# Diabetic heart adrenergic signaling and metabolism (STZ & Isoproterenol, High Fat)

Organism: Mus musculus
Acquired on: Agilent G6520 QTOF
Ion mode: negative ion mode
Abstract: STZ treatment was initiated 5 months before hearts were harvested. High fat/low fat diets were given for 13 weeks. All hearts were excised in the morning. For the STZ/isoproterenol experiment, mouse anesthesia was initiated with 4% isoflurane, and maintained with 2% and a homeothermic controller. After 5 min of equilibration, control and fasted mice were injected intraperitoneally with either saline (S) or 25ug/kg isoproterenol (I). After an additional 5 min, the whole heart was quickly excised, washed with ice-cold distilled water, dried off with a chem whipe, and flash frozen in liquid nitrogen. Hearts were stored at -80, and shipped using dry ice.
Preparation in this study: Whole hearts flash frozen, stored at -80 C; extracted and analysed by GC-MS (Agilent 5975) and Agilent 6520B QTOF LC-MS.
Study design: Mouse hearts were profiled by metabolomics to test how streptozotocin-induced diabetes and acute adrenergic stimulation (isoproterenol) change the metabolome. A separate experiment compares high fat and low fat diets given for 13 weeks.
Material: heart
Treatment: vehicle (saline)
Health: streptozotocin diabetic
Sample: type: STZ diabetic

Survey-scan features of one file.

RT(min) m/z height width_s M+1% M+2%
3.10 554.221 1.8e3 13 41 -
3.10 485.260 1.6e3 10 - -
3.10 604.283 1.1e3 24 - -
3.10 490.299 1.0e3 7 - -
3.13 349.188 3.4e3 10 22 -
3.13 213.113 3.1e3 34 - -
3.13 168.057 3.1e3 29 - -
3.13 508.316 1.4e3 14 - -
3.13 407.140 1.3e3 20 - -
3.13 493.326 1.0e3 13 - -
3.13 614.499 1.0e3 27 - -
3.13 475.249 9.7e2 4 - -
3.15 602.285 1.9e3 51 44 57
3.15 60.989 1.8e3 17 - -
3.15 208.059 1.1e3 44 - -
3.15 780.519 8.6e2 45 - -
3.16 263.103 2.7e3 24 - -
3.16 912.528 2.4e3 22 81 -
3.16 1186.110 1.0e3 8 - -
3.16 832.482 9.7e2 12 - -
3.18 492.324 2.8e3 14 - -
3.18 467.299 2.3e3 8 - -
3.18 806.485 1.2e3 12 - -
3.18 787.504 8.3e2 16 - -
3.20 239.055 4.6e3 8 - -
3.20 268.969 2.8e3 10 - -
3.20 849.557 1.3e3 24 - -
3.20 176.035 1.3e3 63 - -
3.20 269.039 1.1e3 23 - -
3.20 552.286 8.9e2 28 - -
3.21 289.127 2.4e3 27 17 -
3.21 914.521 2.1e3 26 - -
3.21 863.527 1.8e3 50 - -
3.21 143.032 1.7e3 9 - -
3.21 569.230 8.2e2 7 - -
3.23 838.506 3.3e3 27 - -
3.25 383.126 2.9e3 10 29 48
3.25 185.003 9.6e2 8 - -
3.25 825.506 8.2e2 17 - -
3.26 839.487 2.5e3 15 - -
